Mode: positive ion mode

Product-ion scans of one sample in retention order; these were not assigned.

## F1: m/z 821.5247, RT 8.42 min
145.0291, 2%
177.0550, 26%
178.0584, 3%
184.0738, 13%
311.0944, 2%
645.4769, 1%
804.5596, 3%
805.5618, 2%
806.5683, 1%
821.5249, 100%

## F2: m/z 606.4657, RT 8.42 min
104.1072, 35%
155.0108, 4%
184.0743, 100%
185.0775, 8%
425.4016, 22%
505.3678, 3%
588.4429, 32%
589.4457, 12%
590.4496, 3%

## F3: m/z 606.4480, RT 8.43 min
104.1074, 34%
155.0107, 4%
184.0742, 100%
185.0773, 8%
425.4021, 23%
505.3677, 4%
588.4428, 28%
589.4461, 12%
606.4530, 39%

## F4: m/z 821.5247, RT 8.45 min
145.0286, 3%
177.0552, 27%
178.0585, 3%
184.0735, 8%
311.0933, 2%
645.4752, 1%
804.5581, 1%
805.5630, 1%
821.5245, 100%

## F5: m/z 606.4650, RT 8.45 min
104.1072, 31%
155.0107, 3%
184.0742, 100%
185.0773, 7%
425.4015, 23%
505.3687, 4%
588.4429, 27%
589.4449, 10%

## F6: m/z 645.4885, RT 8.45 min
117.0337, 3%
145.0288, 27%
177.0563, 100%
177.1090, 5%
178.0586, 27%
179.0610, 3%

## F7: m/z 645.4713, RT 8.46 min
117.0338, 4%
145.0288, 27%
177.0563, 100%
178.0586, 30%
179.0604, 3%
645.4761, 28%

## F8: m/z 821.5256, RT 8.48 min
145.0289, 2%
177.0551, 23%
178.0585, 3%
184.0744, 6%
311.0931, 2%
560.5034, 1%
645.4780, 1%
804.5580, 1%
805.5626, 1%
821.5254, 100%

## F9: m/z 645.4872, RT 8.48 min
117.0341, 7%
145.0290, 51%
146.0322, 5%
177.0538, 100%
177.0629, 49%
177.0779, 16%
177.1262, 5%
177.1398, 9%
177.1552, 6%
177.1858, 3%
178.0587, 53%
179.0613, 6%
195.0663, 3%
251.0926, 4%

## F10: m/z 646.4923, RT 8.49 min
117.0339, 4%
145.0288, 30%
146.0322, 4%
177.0563, 100%
177.1090, 5%
177.1394, 3%
178.0587, 38%
179.0605, 5%

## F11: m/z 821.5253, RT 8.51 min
145.0292, 2%
177.0550, 24%
178.0587, 2%
184.0739, 7%
311.0925, 2%
353.1053, 1%
560.5055, 2%
561.5100, 1%
562.5119, 1%
645.4767, 1%
804.5604, 2%
805.5610, 1%
821.5252, 100%

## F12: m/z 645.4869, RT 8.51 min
117.0339, 4%
145.0289, 30%
177.0565, 100%
177.1546, 3%
178.0587, 31%
179.0611, 4%

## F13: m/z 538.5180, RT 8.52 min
95.0856, 2%
109.1014, 2%
142.0271, 2%
254.2495, 2%
266.2854, 8%
267.2897, 2%
284.2963, 7%
285.2987, 1%
294.2800, 2%
308.2965, 15%
309.2996, 4%
312.2914, 4%
326.3073, 42%
327.3106, 11%
328.3142, 1%
397.3693, 4%
502.5016, 2%
520.5120, 21%
521.5159, 9%
522.5194, 2%
538.5246, 100%

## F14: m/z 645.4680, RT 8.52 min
117.0338, 4%
145.0287, 28%
177.0564, 100%
178.0587, 29%
179.0605, 3%
645.4766, 35%

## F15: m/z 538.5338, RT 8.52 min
95.0853, 5%
109.1016, 5%
254.2495, 5%
266.2858, 20%
267.2887, 4%
284.2963, 17%
285.2996, 3%
308.2963, 35%
309.2996, 8%
312.2912, 9%
326.3074, 100%
327.3104, 27%
328.3127, 3%
397.3702, 5%
502.5005, 6%
520.5123, 50%
521.5154, 19%
522.5190, 4%

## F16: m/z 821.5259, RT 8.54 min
145.0284, 3%
177.0553, 23%
178.0577, 2%
184.0741, 11%
283.0204, 1%
311.0928, 2%
337.2761, 1%
348.2920, 1%
353.1032, 1%
538.5212, 1%
560.5050, 5%
561.5093, 3%
645.4746, 1%
658.4804, 1%
804.5601, 2%
805.5608, 1%
806.5771, 1%
821.5261, 100%

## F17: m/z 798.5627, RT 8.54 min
184.0741, 6%
308.2964, 5%
326.3074, 33%
327.3108, 8%
520.5116, 11%
521.5152, 4%
538.5148, 89%
538.5332, 92%
538.5586, 81%
538.5856, 52%
538.6183, 23%
538.6709, 61%
538.6962, 19%
538.7251, 8%
539.2037, 4%
539.2329, 4%
539.5215, 84%
539.5374, 100%
539.5900, 11%
539.6214, 10%
539.6711, 11%
539.6990, 5%
539.7252, 4%
539.7523, 4%
540.5299, 83%
541.5321, 12%
556.5330, 9%
557.5371, 4%

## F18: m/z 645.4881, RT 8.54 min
117.0336, 3%
145.0287, 22%
177.0561, 100%
177.1086, 4%
178.0586, 22%

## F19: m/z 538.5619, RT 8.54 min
81.0696, 4%
95.0855, 7%
109.1017, 5%
254.2493, 7%
254.2861, 3%
266.2857, 23%
267.2889, 5%
284.2965, 20%
285.3006, 4%
308.2965, 45%
309.2996, 11%
312.2916, 4%
326.3080, 100%
327.3107, 32%
328.3130, 4%
502.5016, 7%
520.5125, 59%
521.5156, 25%
522.5186, 5%
538.5579, 29%

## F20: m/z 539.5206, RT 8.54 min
81.0696, 2%
95.0856, 4%
109.1015, 3%
254.2493, 4%
254.2858, 2%
266.2857, 15%
267.2888, 4%
284.2964, 12%
285.2991, 3%
308.2963, 29%
309.2998, 9%
312.2914, 2%
326.3074, 67%
327.3106, 25%
328.3132, 3%
502.5010, 4%
503.5053, 2%
520.5119, 33%
521.5154, 19%
522.5195, 4%
539.5276, 100%

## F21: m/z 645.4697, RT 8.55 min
145.0287, 21%
177.0560, 100%
177.1086, 3%
178.0586, 21%
645.4763, 26%

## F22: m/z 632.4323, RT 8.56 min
137.0599, 4%
147.0445, 6%
177.0554, 5%
184.0746, 6%
198.0535, 45%
199.0577, 3%
216.0642, 33%
218.1512, 11%
326.3072, 8%
417.3755, 4%
520.5115, 6%
538.5228, 100%
600.4699, 7%

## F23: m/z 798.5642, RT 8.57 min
184.0738, 5%
308.2964, 5%
326.3071, 33%
327.3103, 8%
520.5118, 12%
521.5154, 5%
538.5146, 86%
538.5362, 88%
538.5585, 80%
538.5857, 55%
538.6184, 25%
538.6710, 60%
538.6941, 42%
538.7253, 9%
539.1797, 4%
539.2037, 4%
539.5214, 81%
539.5374, 100%
539.5900, 12%
539.6212, 10%
539.6708, 13%
539.6993, 6%
539.7251, 4%
539.7528, 4%
540.5294, 84%
541.5322, 12%
556.5334, 9%
557.5383, 4%

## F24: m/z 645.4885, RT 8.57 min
145.0288, 16%
177.0557, 100%
178.0586, 18%

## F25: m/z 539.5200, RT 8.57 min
95.0855, 4%
109.1014, 3%
254.2493, 4%
254.2865, 2%
266.2855, 15%
267.2890, 4%
284.2963, 13%
285.2994, 3%
308.2965, 27%
309.2998, 9%
326.3075, 68%
327.3103, 26%
328.3137, 3%
502.5016, 4%
503.5041, 2%
520.5121, 34%
521.5151, 19%
522.5177, 4%
539.5277, 100%

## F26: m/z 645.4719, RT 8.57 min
145.0286, 16%
177.0554, 100%
178.0586, 16%
645.4766, 21%

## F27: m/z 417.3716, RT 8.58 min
137.0602, 100%
138.0635, 10%
417.3746, 3%

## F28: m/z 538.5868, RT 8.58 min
81.0696, 4%
95.0856, 7%
109.1014, 5%
254.2490, 8%
254.2860, 3%
266.2858, 24%
267.2889, 5%
284.2962, 21%
285.2994, 4%
308.2964, 46%
309.3001, 11%
312.2912, 3%
326.3081, 100%
327.3105, 34%
328.3138, 4%
502.5014, 7%
520.5120, 60%
521.5152, 26%
522.5183, 5%
538.5871, 15%

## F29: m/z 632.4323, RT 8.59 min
137.0610, 5%
147.0441, 7%
177.0555, 5%
184.0746, 5%
198.0536, 47%
199.0581, 3%
216.0644, 39%
217.0683, 3%
218.1511, 11%
326.3065, 8%
417.3755, 6%
520.5104, 7%
538.5229, 100%
600.4691, 7%
618.4813, 3%

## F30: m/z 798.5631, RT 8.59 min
184.0741, 3%
326.3074, 18%
327.3105, 4%
520.5116, 6%
538.5152, 52%
538.5364, 54%
538.5586, 45%
538.5854, 25%
538.6184, 11%
538.6705, 32%
538.6942, 12%
538.7244, 5%
539.5298, 100%
539.5903, 6%
539.6209, 5%
539.6718, 3%
540.5294, 44%
541.5322, 6%
556.5330, 4%

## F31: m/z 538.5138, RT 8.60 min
95.0857, 5%
109.1014, 4%
254.2493, 6%
266.2858, 22%
267.2890, 4%
284.2962, 17%
285.3003, 4%
308.2964, 42%
309.2998, 10%
326.3078, 100%
327.3104, 30%
328.3135, 4%
502.5016, 7%
520.5119, 54%
521.5153, 23%
522.5184, 5%
538.5204, 95%

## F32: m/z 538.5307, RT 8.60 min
95.0855, 3%
109.1013, 2%
254.2494, 3%
266.2856, 11%
267.2889, 2%
284.2964, 9%
285.2995, 2%
308.2967, 20%
309.2998, 4%
326.3076, 49%
327.3107, 15%
328.3131, 2%
502.5015, 3%
520.5121, 27%
521.5155, 11%
522.5189, 2%
538.5264, 100%

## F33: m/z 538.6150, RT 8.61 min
81.0694, 3%
95.0857, 6%
109.1014, 4%
254.2493, 6%
266.2856, 21%
267.2888, 5%
284.2962, 17%
285.2996, 4%
308.2967, 40%
309.2997, 9%
326.3075, 100%
327.3103, 29%
328.3133, 3%
502.5010, 7%
520.5119, 51%
521.5153, 22%
522.5172, 4%
538.6178, 8%

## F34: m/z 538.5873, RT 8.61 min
81.0695, 3%
95.0856, 5%
109.1014, 4%
254.2495, 6%
266.2857, 21%
267.2890, 4%
284.2961, 16%
285.2997, 3%
308.2965, 42%
309.2998, 10%
326.3076, 100%
327.3103, 30%
328.3134, 4%
502.5010, 7%
520.5117, 53%
521.5154, 22%
522.5185, 5%
538.5871, 11%

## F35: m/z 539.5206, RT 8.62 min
95.0856, 3%
109.1017, 2%
254.2496, 4%
266.2856, 12%
267.2894, 3%
284.2962, 9%
285.2994, 3%
308.2964, 22%
309.2998, 7%
312.2550, 2%
326.3071, 58%
327.3105, 21%
328.3130, 3%
502.5016, 3%
503.5055, 2%
520.5122, 26%
521.5154, 14%
522.5189, 3%
539.5272, 100%

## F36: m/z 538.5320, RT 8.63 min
95.0854, 3%
109.1015, 2%
254.2492, 3%
266.2853, 9%
267.2892, 2%
284.2966, 8%
285.2990, 1%
308.2967, 18%
309.2997, 4%
312.2543, 2%
326.3074, 50%
327.3105, 13%
328.3136, 2%
502.5014, 3%
520.5122, 23%
521.5150, 10%
522.5187, 2%
538.5252, 100%

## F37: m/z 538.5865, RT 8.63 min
95.0857, 6%
109.1013, 4%
254.2495, 6%
266.2856, 19%
267.2885, 4%
284.2966, 15%
285.2997, 3%
308.2963, 38%
309.2995, 9%
312.2546, 4%
326.3074, 100%
327.3106, 28%
328.3129, 3%
502.5021, 7%
520.5118, 47%
521.5148, 20%
522.5178, 4%
538.5879, 8%

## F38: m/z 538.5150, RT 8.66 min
81.0699, 3%
95.0854, 5%
109.1015, 3%
254.2492, 6%
266.2858, 19%
284.2963, 14%
308.2961, 34%
309.3002, 8%
312.2553, 7%
326.3074, 100%
327.3107, 25%
502.5022, 5%
520.5120, 44%
521.5155, 18%
522.5188, 4%

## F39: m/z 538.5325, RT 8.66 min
81.0696, 3%
95.0860, 4%
109.1016, 4%
254.2494, 5%
266.2861, 17%
267.2894, 4%
284.2963, 14%
285.2991, 4%
308.2966, 33%
309.3000, 7%
312.2544, 6%
326.3074, 100%
327.3103, 25%
502.5006, 6%
520.5117, 42%
521.5159, 18%
522.5201, 4%

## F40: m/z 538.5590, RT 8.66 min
95.0852, 5%
109.1015, 3%
254.2493, 5%
266.2858, 17%
267.2890, 4%
284.2963, 15%
285.2999, 3%
308.2966, 34%
309.2994, 8%
312.2556, 7%
326.3071, 100%
327.3109, 26%
502.5007, 5%
520.5124, 43%
521.5156, 17%
522.5177, 3%
538.5608, 7%

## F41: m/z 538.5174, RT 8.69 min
81.0700, 1%
95.0858, 1%
109.1015, 1%
219.2131, 1%
237.2225, 1%
254.2494, 1%
266.2858, 5%
284.2960, 4%
308.2962, 9%
309.3004, 2%
312.2551, 3%
326.3070, 27%
327.3103, 7%
502.4999, 1%
520.5124, 11%
521.5160, 5%
522.5203, 1%
538.5233, 100%

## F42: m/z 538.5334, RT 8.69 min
95.0855, 5%
109.1012, 4%
219.2113, 3%
237.2230, 4%
254.2505, 6%
266.2853, 17%
267.2872, 3%
284.2964, 14%
308.2967, 33%
309.2997, 8%
312.2545, 9%
326.3074, 100%
327.3109, 23%
520.5115, 42%
521.5152, 16%

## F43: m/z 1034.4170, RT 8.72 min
135.0811, 3%
255.1031, 20%
256.1072, 4%
295.1346, 18%
296.1381, 3%
509.1994, 5%
510.2017, 2%
549.2306, 7%
550.2373, 3%
589.2653, 1%
763.2953, 14%
764.3003, 10%
765.2984, 2%
803.3266, 10%
804.3305, 7%
805.3340, 2%
839.3297, 1%
879.3597, 2%
880.3619, 1%
883.3187, 1%
973.4006, 6%
974.4046, 5%
975.4080, 2%
1017.3906, 28%
1018.3943, 21%
1019.3967, 9%
1020.3984, 2%
1034.4174, 100%

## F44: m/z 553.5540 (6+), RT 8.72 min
81.0698, 4%
95.0857, 5%
109.1015, 4%
266.2859, 19%
267.2894, 6%
268.2642, 5%
280.3018, 3%
284.2964, 16%
285.3004, 5%
308.2964, 31%
309.2998, 11%
312.2542, 8%
326.3070, 100%
327.3100, 36%
328.3125, 4%
340.3230, 9%
341.3274, 4%
516.5159, 6%
534.5268, 37%
535.5315, 28%
536.5340, 7%
538.5231, 6%
555.5481, 10%

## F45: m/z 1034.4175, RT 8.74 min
135.0806, 2%
255.1029, 22%
256.1058, 4%
295.1346, 20%
296.1383, 4%
509.1980, 4%
510.2007, 2%
549.2322, 7%
550.2334, 2%
625.2650, 1%
747.2656, 1%
763.2959, 16%
764.2978, 9%
765.3014, 3%
803.3249, 11%
804.3308, 7%
805.3309, 2%
839.3293, 1%
879.3582, 2%
923.3451, 2%
973.4014, 7%
974.4024, 5%
975.4073, 1%
1017.3905, 26%
1018.3940, 23%
1019.3963, 9%
1020.4000, 3%
1034.4177, 100%

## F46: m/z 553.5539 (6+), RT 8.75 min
81.0701, 4%
95.0860, 6%
109.1015, 5%
135.1175, 4%
219.2120, 4%
237.2230, 6%
266.2861, 19%
267.2887, 6%
268.2658, 7%
284.2966, 16%
285.2998, 6%
308.2964, 34%
309.2997, 12%
312.2554, 25%
313.2580, 6%
322.3129, 6%
326.3073, 100%
327.3110, 39%
328.3131, 5%
330.2666, 6%
340.3229, 13%
341.3262, 6%
516.5163, 6%
534.5279, 43%
535.5308, 31%
536.5343, 6%
538.5236, 5%
555.5480, 11%

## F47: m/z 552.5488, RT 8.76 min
95.0856, 5%
109.1013, 3%
219.2128, 5%
237.2225, 6%
266.2864, 14%
268.2654, 5%
280.3016, 3%
284.2969, 14%
308.2964, 30%
309.2994, 7%
312.2552, 28%
313.2591, 5%
322.3115, 4%
326.3075, 100%
327.3105, 22%
330.2660, 6%
340.3230, 17%
341.3271, 4%
516.5170, 6%
534.5284, 48%
535.5317, 19%
536.5357, 4%

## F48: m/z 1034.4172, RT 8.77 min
135.0806, 2%
255.1026, 21%
256.1067, 4%
295.1347, 19%
296.1394, 4%
509.1989, 4%
510.1994, 2%
549.2300, 6%
550.2361, 2%
625.2609, 1%
763.2945, 14%
764.2987, 10%
765.3018, 2%
803.3263, 12%
804.3291, 7%
805.3298, 2%
839.3262, 2%
879.3588, 2%
880.3594, 1%
923.3506, 1%
973.3993, 7%
974.4024, 4%
975.4039, 1%
1017.3895, 25%
1018.3939, 22%
1019.3989, 9%
1020.4037, 3%
1034.4164, 100%

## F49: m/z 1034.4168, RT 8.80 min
135.0805, 3%
255.1028, 22%
256.1075, 4%
295.1348, 19%
296.1375, 4%
509.1988, 4%
510.2039, 3%
549.2315, 7%
550.2338, 3%
763.2962, 17%
764.3013, 7%
765.3000, 2%
803.3266, 10%
804.3303, 6%
805.3348, 3%
839.3336, 2%
879.3552, 3%
880.3600, 1%
883.3222, 1%
924.3548, 1%
973.4060, 9%
974.4052, 5%
975.4069, 2%
1017.3898, 27%
1018.3916, 19%
1019.3975, 10%
1020.4005, 2%
1034.4170, 100%

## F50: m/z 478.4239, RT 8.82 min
137.0604, 100%
138.0634, 16%
417.3753, 54%
418.3785, 19%
419.3820, 3%

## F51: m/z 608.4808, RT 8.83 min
104.1072, 39%
184.0744, 100%
185.0771, 9%
590.4582, 33%
591.4610, 13%
